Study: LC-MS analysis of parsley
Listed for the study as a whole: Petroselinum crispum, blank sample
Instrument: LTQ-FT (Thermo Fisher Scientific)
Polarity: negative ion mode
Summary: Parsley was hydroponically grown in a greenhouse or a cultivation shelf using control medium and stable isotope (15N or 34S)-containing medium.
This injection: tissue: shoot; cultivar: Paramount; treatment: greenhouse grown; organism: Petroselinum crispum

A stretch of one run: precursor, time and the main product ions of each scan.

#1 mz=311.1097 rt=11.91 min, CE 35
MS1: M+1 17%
77.935:680 80.896:607 95.986:687 103.119:720 110.149:831 116.933:999 140.021:755 152.055:613 198.077:841 229.774:656

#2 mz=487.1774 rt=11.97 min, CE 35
167.096:185 341.109:999 360.750:164 409.283:389 409.427:226 442.021:582 442.488:171 458.823:230 467.070:175 480.457:401

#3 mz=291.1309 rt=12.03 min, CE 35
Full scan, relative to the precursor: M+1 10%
79.995:651 118.128:800 139.877:647 139.885:825 140.830:503 172.847:999 189.183:525 193.840:568 227.290:590 257.062:560

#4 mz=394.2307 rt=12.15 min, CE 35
111.948:469 128.921:514 128.925:524 128.934:686 128.945:999 285.865:625 285.909:483 369.415:569

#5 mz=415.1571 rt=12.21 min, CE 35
146.834:401 161.920:466 188.787:689 230.198:436 230.231:477 240.964:461 269.915:464 388.840:406 394.677:775 409.295:999

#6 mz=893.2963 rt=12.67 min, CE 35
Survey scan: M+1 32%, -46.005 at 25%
409.286:999 417.024:328 417.094:385 418.344:453 502.304:644 518.839:364 660.554:346 661.036:323 661.226:348 691.320:349

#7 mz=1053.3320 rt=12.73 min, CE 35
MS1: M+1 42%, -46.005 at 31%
409.299:802 441.814:470 442.045:999 480.175:330 552.451:328 552.553:794 690.514:378 736.720:889 792.932:362 946.669:398

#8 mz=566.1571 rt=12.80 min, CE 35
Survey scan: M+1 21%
219.234:26 323.029:64 442.053:32 480.451:52 503.161:999 504.164:299 505.177:93 526.256:45 552.510:34 552.569:23

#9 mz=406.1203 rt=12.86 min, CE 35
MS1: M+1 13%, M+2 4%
156.875:80 156.901:78 198.160:86 219.763:85 227.739:83 251.105:95 327.370:158 334.861:163 343.124:999 371.294:93

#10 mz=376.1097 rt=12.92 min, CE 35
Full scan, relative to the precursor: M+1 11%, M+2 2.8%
100.058:358 118.098:347 129.163:370 130.924:576 150.831:372 186.943:409 201.154:679 209.996:432 324.707:380 334.861:999

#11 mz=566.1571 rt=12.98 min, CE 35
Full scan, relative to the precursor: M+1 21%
184.088:62 205.943:51 269.922:67 293.897:63 293.968:54 409.271:92 465.035:65 503.163:999 526.245:125 552.530:112

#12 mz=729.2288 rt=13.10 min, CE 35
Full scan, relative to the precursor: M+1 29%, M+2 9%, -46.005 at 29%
221.742:419 238.982:344 252.253:360 262.151:407 357.275:344 389.429:426 442.023:999 460.438:384 563.360:329 623.390:518

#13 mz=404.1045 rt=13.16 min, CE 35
137.165:331 137.180:421 156.943:624 166.183:602 171.893:441 212.123:330 301.713:377 301.754:317 334.868:999 394.212:337

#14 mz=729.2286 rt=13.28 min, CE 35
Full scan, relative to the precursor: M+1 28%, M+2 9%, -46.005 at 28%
315.729:631 334.867:538 388.907:435 409.280:674 434.702:443 442.020:769 502.296:603 552.523:999 687.775:393 688.076:386

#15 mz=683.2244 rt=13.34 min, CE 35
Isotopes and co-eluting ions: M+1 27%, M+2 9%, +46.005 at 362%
199.072:137 240.226:257 315.723:245 334.858:259 341.109:999 357.058:148 409.258:241 442.005:408 480.020:142 527.089:154

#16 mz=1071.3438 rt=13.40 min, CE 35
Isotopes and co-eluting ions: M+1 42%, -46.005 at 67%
342.133:261 387.958:195 409.255:185 409.290:713 442.031:734 443.389:349 502.307:384 502.421:189 508.193:279 552.543:999

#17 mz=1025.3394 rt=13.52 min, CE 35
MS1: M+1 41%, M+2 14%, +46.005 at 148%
375.949:407 401.876:370 442.046:999 457.535:380 526.263:754 567.326:344 567.923:334 613.739:375 819.242:335 1004.595:699

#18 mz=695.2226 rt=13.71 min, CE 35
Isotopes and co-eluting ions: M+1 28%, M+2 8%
203.914:373 315.748:269 318.915:233 319.092:245 353.110:922 442.042:565 453.495:239 503.162:999 522.994:361 552.556:698

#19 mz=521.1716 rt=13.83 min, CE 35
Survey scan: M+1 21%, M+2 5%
179.056:502 187.238:125 209.066:999 334.863:147 409.289:269 416.032:131 425.015:125 425.353:140 442.035:139 499.259:202

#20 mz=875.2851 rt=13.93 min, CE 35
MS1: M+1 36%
240.228:88 273.989:120 371.120:241 409.272:163 442.015:200 527.052:95 540.630:72 552.516:309 665.215:999 789.312:165

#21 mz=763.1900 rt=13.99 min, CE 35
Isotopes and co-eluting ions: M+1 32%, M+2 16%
254.864:480 260.969:462 315.739:901 390.802:385 397.405:393 409.294:953 442.035:999 532.276:453 534.186:470 613.599:392

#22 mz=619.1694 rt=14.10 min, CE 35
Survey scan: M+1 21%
411.114:54 429.125:999 430.129:35 453.125:64 471.136:254 525.146:80 543.158:446 587.148:788 588.148:34 601.163:222

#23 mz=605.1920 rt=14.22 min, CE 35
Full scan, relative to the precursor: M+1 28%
215.056:119 265.093:338 283.104:136 317.089:99 397.136:76 415.146:199 485.154:62 544.161:99 573.168:999 587.186:61

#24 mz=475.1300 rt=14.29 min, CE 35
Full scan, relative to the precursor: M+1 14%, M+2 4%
185.907:498 185.924:404 206.980:759 233.755:484 251.190:405 267.734:558 276.321:431 281.001:467 381.073:999 442.032:968

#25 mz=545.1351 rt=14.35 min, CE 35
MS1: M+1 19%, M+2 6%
203.020:999 304.310:82 357.220:88 381.056:204 409.259:138 442.026:228 443.657:92 480.437:104 502.288:155 538.323:160

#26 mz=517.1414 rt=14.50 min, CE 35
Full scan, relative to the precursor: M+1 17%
250.281:234 251.148:664 284.282:331 379.895:417 381.051:999 396.008:325 466.564:344 467.672:372 471.539:370 480.525:259

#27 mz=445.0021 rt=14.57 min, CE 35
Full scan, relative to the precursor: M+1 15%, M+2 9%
203.020:999 204.023:22 445.003:32

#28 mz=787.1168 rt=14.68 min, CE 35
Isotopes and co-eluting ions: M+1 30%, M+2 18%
287.165:320 395.843:507 407.198:325 409.277:999 424.264:389 442.027:713 444.996:450 445.043:320 502.293:915 650.313:380

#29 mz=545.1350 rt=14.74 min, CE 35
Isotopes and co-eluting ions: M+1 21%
203.020:999 315.738:50 409.295:48 441.936:20 442.032:48

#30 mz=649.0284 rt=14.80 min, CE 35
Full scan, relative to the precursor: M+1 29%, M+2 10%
251.157:555 253.789:324 315.739:630 334.879:757 360.955:353 409.296:999 418.305:333 442.037:826 502.313:808 552.544:743

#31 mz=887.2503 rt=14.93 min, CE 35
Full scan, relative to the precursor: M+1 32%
315.738:678 334.236:309 424.932:336 425.029:402 442.030:999 502.312:628 515.307:318 515.350:270 658.553:378 658.695:303

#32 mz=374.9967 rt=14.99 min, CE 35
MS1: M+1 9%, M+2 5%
133.014:93 199.977:27 203.020:999 240.975:84 260.851:53 290.177:49 301.067:45 326.049:27 334.888:60 364.214:36

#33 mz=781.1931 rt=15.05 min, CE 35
226.750:271 230.224:269 315.733:512 340.407:215 353.077:203 381.058:372 407.301:251 409.285:522 502.303:421 552.529:999

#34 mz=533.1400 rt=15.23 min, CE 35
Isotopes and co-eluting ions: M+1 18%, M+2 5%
149.944:35 173.220:45 191.056:999 223.875:28 271.724:27 278.227:28 404.372:43 425.043:66 450.531:28 455.099:27

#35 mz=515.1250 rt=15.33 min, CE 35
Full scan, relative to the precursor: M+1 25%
244.006:309 251.908:220 293.958:183 298.675:400 339.309:240 341.109:999 409.293:627 426.711:229 442.035:778 502.315:703

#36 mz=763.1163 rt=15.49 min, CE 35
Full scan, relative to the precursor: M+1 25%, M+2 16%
263.120:428 299.284:311 315.746:624 334.885:708 381.075:782 409.301:546 442.043:875 477.440:475 552.553:999 556.242:356

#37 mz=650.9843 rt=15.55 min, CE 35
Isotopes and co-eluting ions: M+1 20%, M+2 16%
334.873:24 409.287:26 442.029:26 458.959:999 480.494:26 552.535:38

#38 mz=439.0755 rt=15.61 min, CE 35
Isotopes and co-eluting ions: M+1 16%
129.119:317 155.807:258 164.133:206 296.777:228 334.856:317 334.879:214 334.956:999 381.068:223 381.107:234 409.289:350

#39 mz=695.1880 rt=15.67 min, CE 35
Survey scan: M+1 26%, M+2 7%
293.317:238 334.866:532 409.286:605 441.930:232 442.009:455 442.046:363 442.122:242 535.220:383 552.527:999 613.953:354

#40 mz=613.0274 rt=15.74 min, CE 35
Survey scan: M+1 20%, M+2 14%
158.141:28 201.984:36 372.038:21 409.303:56 420.994:999 425.048:27 502.328:65 513.737:28 518.833:21 552.560:60

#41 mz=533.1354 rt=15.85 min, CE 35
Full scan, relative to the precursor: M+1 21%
191.056:999 244.159:176 334.881:212 336.148:156 399.665:119 435.827:127 435.957:424 442.039:284 460.461:172 481.101:108

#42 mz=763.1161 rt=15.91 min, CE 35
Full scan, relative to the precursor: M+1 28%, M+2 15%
267.146:294 442.025:999 460.240:388 460.417:322 502.300:786 548.470:327 550.231:303 552.526:787 575.494:353 634.190:265

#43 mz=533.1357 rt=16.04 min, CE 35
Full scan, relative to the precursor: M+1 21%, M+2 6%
191.056:999 272.732:43 409.303:71 415.675:39 415.718:37 415.777:35 423.485:38 442.020:73 442.048:92 480.451:93

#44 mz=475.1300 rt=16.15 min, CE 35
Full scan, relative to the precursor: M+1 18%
235.855:171 334.885:253 370.912:554 387.076:221 409.303:368 409.431:147 412.923:530 413.926:173 456.008:244 456.912:999

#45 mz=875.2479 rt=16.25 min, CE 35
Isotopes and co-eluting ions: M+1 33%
243.846:262 251.170:518 258.170:267 280.878:324 334.890:461 442.046:700 552.557:999 581.802:310 630.010:285 734.474:266

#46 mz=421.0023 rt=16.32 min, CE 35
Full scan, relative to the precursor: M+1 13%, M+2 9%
191.020:999 316.983:24

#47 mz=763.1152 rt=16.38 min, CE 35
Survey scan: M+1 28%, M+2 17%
248.789:199 255.740:243 334.885:494 381.075:626 425.038:385 441.488:206 502.321:498 649.609:300 735.128:193 736.741:999

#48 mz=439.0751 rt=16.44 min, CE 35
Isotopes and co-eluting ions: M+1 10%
132.852:230 147.889:240 257.209:221 257.965:260 269.039:268 304.983:999 315.746:389 334.878:227 334.899:223 433.715:222

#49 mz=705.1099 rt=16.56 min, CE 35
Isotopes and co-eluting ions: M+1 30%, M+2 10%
334.886:477 381.084:999 480.433:339 502.327:964 521.482:435 549.638:356 552.568:670 581.370:357 585.765:424 690.249:352

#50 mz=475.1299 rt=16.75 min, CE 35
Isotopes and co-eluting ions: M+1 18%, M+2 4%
174.150:430 253.757:335 253.817:390 315.736:341 334.880:501 381.065:636 389.079:999 409.296:692 412.829:354 412.960:317

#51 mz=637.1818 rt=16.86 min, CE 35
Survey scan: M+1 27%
192.823:371 357.651:401 381.062:848 393.886:343 409.291:999 476.041:326 479.929:417 480.059:460 552.543:723 616.428:379

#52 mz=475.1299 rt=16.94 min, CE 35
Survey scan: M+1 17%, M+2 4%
125.074:625 196.935:445 204.121:481 209.125:368 274.101:400 315.745:419 386.380:429 409.296:999 426.403:589 441.962:385

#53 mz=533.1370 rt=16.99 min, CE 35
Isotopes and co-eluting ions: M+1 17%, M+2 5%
191.056:999 260.811:72 368.868:103 387.199:91 387.810:73 388.404:107 403.921:82 404.214:85 460.465:110 502.318:140

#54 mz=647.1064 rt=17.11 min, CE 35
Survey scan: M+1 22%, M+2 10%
180.885:454 375.931:283 383.309:277 386.794:515 405.392:284 409.299:719 543.254:307 552.554:999 581.341:311 587.175:492

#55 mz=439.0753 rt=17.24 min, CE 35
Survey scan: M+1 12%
117.965:119 169.058:109 205.244:117 206.223:109 251.990:123 272.014:138 304.983:999 381.059:340 409.288:305 424.409:122

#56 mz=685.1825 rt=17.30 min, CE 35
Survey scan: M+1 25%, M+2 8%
303.074:138 342.949:196 381.081:90 521.116:353 526.220:185 539.123:159 552.555:191 581.138:177 625.165:192 667.175:999

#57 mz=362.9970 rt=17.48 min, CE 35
98.057:47 133.014:124 191.020:999 191.055:42 258.976:69 289.184:45 302.944:365 315.746:94 334.881:74 339.306:41

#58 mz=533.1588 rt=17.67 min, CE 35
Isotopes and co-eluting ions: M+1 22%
156.829:30 191.056:999 305.215:51 315.747:37 317.987:39 341.728:27 341.791:25 409.290:79 480.148:23 502.312:69

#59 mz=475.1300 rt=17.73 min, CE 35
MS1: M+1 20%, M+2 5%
228.947:575 239.063:333 261.102:381 274.774:377 389.080:999 394.669:653 409.283:889 422.103:432 459.037:334 459.322:364

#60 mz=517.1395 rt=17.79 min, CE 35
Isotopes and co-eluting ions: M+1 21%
162.921:500 163.802:388 175.025:999 218.808:322 240.887:379 315.740:609 334.874:663 393.198:366 393.402:352 425.028:588
